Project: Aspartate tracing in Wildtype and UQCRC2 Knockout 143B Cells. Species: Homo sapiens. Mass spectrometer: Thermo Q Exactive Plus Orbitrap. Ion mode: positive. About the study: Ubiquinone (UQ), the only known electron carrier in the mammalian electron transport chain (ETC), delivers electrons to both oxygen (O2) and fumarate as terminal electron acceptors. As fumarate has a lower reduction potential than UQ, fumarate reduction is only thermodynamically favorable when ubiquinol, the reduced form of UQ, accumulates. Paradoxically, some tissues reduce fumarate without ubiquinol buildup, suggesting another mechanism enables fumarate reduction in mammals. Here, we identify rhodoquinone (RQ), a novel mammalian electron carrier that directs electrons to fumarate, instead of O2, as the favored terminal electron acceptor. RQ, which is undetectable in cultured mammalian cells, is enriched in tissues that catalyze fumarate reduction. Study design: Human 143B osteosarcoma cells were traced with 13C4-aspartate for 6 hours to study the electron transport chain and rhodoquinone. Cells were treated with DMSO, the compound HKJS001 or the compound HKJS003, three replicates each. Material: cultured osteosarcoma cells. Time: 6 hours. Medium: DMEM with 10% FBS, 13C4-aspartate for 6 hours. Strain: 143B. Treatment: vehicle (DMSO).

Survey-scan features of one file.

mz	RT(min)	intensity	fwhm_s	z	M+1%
475.297	1.41	3.8e5	7	1	34
625.518	1.41	3.1e5	9	1	45
838.559	1.41	3.0e5	9	1	49
520.508	1.41	3.0e5	7	1	38
391.284	1.43	3.1e6	7	1	24
436.342	1.43	2.8e6	7	1	28
149.023	1.43	2.6e6	12	1	10
532.355	1.43	1.8e6	9	1	33
708.511	1.43	6.6e5	10	1	53
748.526	1.43	3.5e5	12	1	59
680.480	1.43	3.1e5	9	1	53
780.553	1.46	1.3e6	12	1	47
830.568	1.46	9.8e5	10	1	54
663.453	1.46	7.9e5	9	1	48
856.583	1.46	7.3e5	10	1	56
854.568	1.46	7.0e5	9	1	56
858.598	1.46	4.5e5	12	1	47
804.553	1.46	4.2e5	10	1	62
724.527	1.46	3.9e5	14	1	50
792.552	1.46	3.4e5	14	1	62
754.537	1.46	3.1e5	12	1	51
808.584	1.48	5.9e6	14	1	49
782.569	1.48	5.4e6	14	1	48
806.568	1.48	3.6e6	13	1	54
832.584	1.48	2.5e6	13	1	53
834.599	1.48	2.2e6	16	1	49
730.538	1.48	1.0e6	13	1	48
756.553	1.48	9.5e5	14	1	53
744.553	1.48	7.3e5	16	1	40
704.523	1.48	6.1e5	14	1	51
766.536	1.48	5.7e5	12	1	53
794.567	1.48	3.8e5	14	1	62
752.557	1.48	3.7e5	22	1	58
87.399	1.48	2.8e5	7	-	-
732.553	1.51	8.1e6	19	1	45
758.569	1.51	7.4e6	19	1	48
784.584	1.51	4.7e6	19	1	48
792.589	1.51	1.3e6	16	1	53
84.509	1.51	1.0e6	9	-	-
768.552	1.51	9.3e5	19	1	59
795.608	1.51	9.1e5	20	-	-
766.573	1.51	8.6e5	16	1	61
820.620	1.51	5.8e5	20	-	-
718.537	1.51	5.3e5	19	1	49
750.542	1.51	4.1e5	14	1	50
421.317	1.51	4.1e5	20	1	24
81.394	1.51	3.9e5	14	-	-
818.604	1.51	3.7e5	19	1	52
84.285	1.51	3.5e5	16	-	-
701.558	1.51	3.3e5	19	1	34
796.582	1.51	3.1e5	19	1	59
706.538	1.53	3.1e6	20	1	44
768.589	1.53	2.5e6	20	1	51
773.587	1.53	5.0e5	20	-	-
130.159	1.55	8.5e6	7	-	-
184.073	1.55	1.2e6	27	1	7
810.599	1.58	4.1e6	20	1	46
794.604	1.58	1.9e6	20	-	-
836.615	1.58	1.4e6	20	1	53
393.285	1.58	8.5e5	24	1	26
376.259	1.58	7.7e5	24	1	24
720.552	1.58	5.4e5	22	1	44
821.623	1.58	3.3e5	19	-	-
716.558	1.58	3.1e5	19	1	45
760.584	1.60	2.6e7	23	1	46
786.600	1.60	1.0e7	22	1	49
703.574	1.60	3.5e6	23	1	40
746.568	1.60	1.9e6	22	1	45
84.509	1.60	1.4e6	13	-	-
718.574	1.60	1.4e6	24	1	48
772.584	1.60	9.9e5	19	-	-
692.558	1.60	7.2e5	20	1	41
84.620	1.60	6.0e5	22	-	-
87.400	1.60	5.1e5	17	-	-
800.615	1.60	2.9e5	25	-	-
74.097	1.63	8.4e6	7	-	-
734.568	1.63	4.6e6	26	1	41
796.619	1.63	1.5e6	24	1	52
744.589	1.63	1.3e6	22	1	51
770.602	1.63	7.7e5	22	1	50
838.629	1.63	6.1e5	23	1	50
293.190	1.63	5.7e5	22	2	36
746.605	1.65	4.2e6	29	1	43
822.635	1.65	4.9e5	26	1	58
304.175	1.65	3.8e5	17	-	-
788.613	1.67	3.0e6	32	1	45
720.589	1.67	1.2e6	30	1	47
774.599	1.67	9.1e5	26	1	47
772.620	1.67	6.6e5	29	1	57
74.097	1.70	8.0e6	7	-	-
113.060	1.70	7.7e5	23	-	-
814.630	1.70	5.3e5	30	1	50
171.149	1.72	7.6e6	29	-	-
524.371	1.72	3.2e5	33	1	27
824.650	1.72	2.9e5	32	-	-
316.212	1.77	7.2e5	17	1	20
229.170	1.77	6.0e5	6	-	-
496.339	1.77	4.4e5	33	1	29
133.076	1.77	3.6e5	7	-	-
774.635	1.77	3.2e5	38	1	56
74.097	1.79	7.9e6	4	-	-
228.196	1.84	3.6e5	25	-	-
255.159	1.84	3.5e5	9	-	-
813.683	1.87	8.7e5	42	1	53
331.205	1.87	5.3e5	13	-	-
123.081	1.87	4.9e5	23	-	-
300.217	1.87	3.2e5	13	-	-
74.097	1.89	8.5e6	9	-	-
160.043	1.89	2.6e6	6	1	7
74.097	1.94	7.6e6	4	-	-
380.163	1.94	4.5e6	12	1	18
335.106	1.94	1.7e6	12	1	17
176.070	1.94	1.5e6	10	1	10
114.037	1.94	3.4e5	12	-	-
352.233	1.94	2.9e5	13	-	-
171.149	1.99	7.5e6	9	-	-
287.080	1.99	3.2e6	10	1	9
104.107	1.99	9.6e5	12	-	-
157.079	1.99	5.5e5	7	-	-
332.138	1.99	5.2e5	9	1	12
185.111	1.99	3.9e5	12	-	-
360.201	1.99	3.5e5	10	-	-
88.076	2.01	6.8e6	16	-	-
226.180	2.04	8.3e5	9	1	15
244.190	2.04	4.5e5	10	1	16
344.227	2.08	3.2e5	12	-	-
74.097	2.11	8.2e6	12	-	-
171.149	2.16	7.6e6	9	-	-
130.159	2.16	3.8e6	9	-	-
283.175	2.16	3.4e5	10	1	16
88.076	2.18	7.4e6	9	-	-
302.196	2.18	3.6e6	7	1	17
144.982	2.21	4.1e6	4	1	5
239.149	2.21	1.4e6	9	1	12
123.055	2.23	1.8e6	56	-	-
74.097	2.25	8.0e6	10	-	-
402.212	2.25	3.1e5	6	-	-
113.108	2.28	1.2e6	89	-	-
114.092	2.35	2.1e6	19	1	7
171.149	2.38	8.2e6	54	-	-
123.055	2.38	2.0e6	9	-	-
88.076	2.40	8.0e6	25	-	-
74.097	2.42	7.8e6	10	-	-
243.185	2.45	1.2e6	6	1	21
183.185	2.45	7.6e5	6	-	-
216.157	2.45	7.0e5	28	-	-
232.190	2.45	5.2e5	80	-	-
229.170	2.45	4.6e5	6	1	15
133.076	2.45	3.6e5	6	-	-
88.076	2.47	7.9e6	6	-	-
74.097	2.47	7.4e6	6	-	-
83.061	2.47	5.6e5	19	-	-
144.982	2.55	4.3e6	9	1	5
157.079	2.59	6.7e5	9	-	-
185.111	2.59	4.6e5	7	-	-
79.022	2.76	2.2e6	4	-	-
298.096	2.79	9.2e5	26	1	13
88.076	2.86	8.2e6	38	-	-
202.180	2.89	5.6e6	22	1	12
80.021	2.91	6.1e5	7	-	-
79.022	2.98	1.0e8	10	-	-
130.159	3.01	2.7e6	10	-	-
113.107	3.01	1.2e6	9	-	-
79.022	3.03	1.3e8	10	1	2
80.021	3.03	1.1e6	7	-	-
74.097	3.05	7.6e6	10	-	-
215.154	3.08	4.9e6	7	1	13
123.055	3.08	3.4e6	42	-	-
243.185	3.08	1.1e6	7	-	-
86.097	3.08	8.7e5	6	-	-
183.185	3.08	6.3e5	9	-	-
229.170	3.08	3.8e5	7	-	-
156.158	3.08	3.0e5	7	-	-
79.022	3.10	1.1e8	9	1	3
80.021	3.10	9.4e5	10	-	-
113.108	3.13	1.2e6	16	-	-
171.113	3.15	1.5e6	20	-	-
167.093	3.17	8.8e5	19	1	7
74.097	3.20	7.6e6	9	-	-
246.170	3.22	3.0e5	29	1	17
171.149	3.27	8.1e6	10	-	-
74.097	3.27	8.0e6	26	-	-
88.076	3.30	8.3e6	23	-	-
100.112	3.30	1.6e6	167	-	-
79.022	3.34	3.7e7	15	-	-
144.982	3.34	2.4e6	15	-	-
148.043	3.39	3.8e5	22	-	-
119.086	3.47	4.3e5	120	-	-
130.159	3.49	2.6e6	16	-	-
123.055	3.49	2.2e6	12	-	-
98.984	3.49	1.8e6	257	-	-
152.070	3.59	1.5e6	7	-	-
79.022	3.61	2.1e7	31	-	-
130.159	3.71	2.5e6	10	-	-
123.055	3.71	2.2e6	13	-	-
104.107	3.71	8.8e5	26	1	7
229.170	3.76	2.8e5	26	-	-
170.081	3.78	1.4e7	19	1	9
152.071	3.78	3.3e6	15	1	9
134.060	3.78	9.0e5	19	1	8
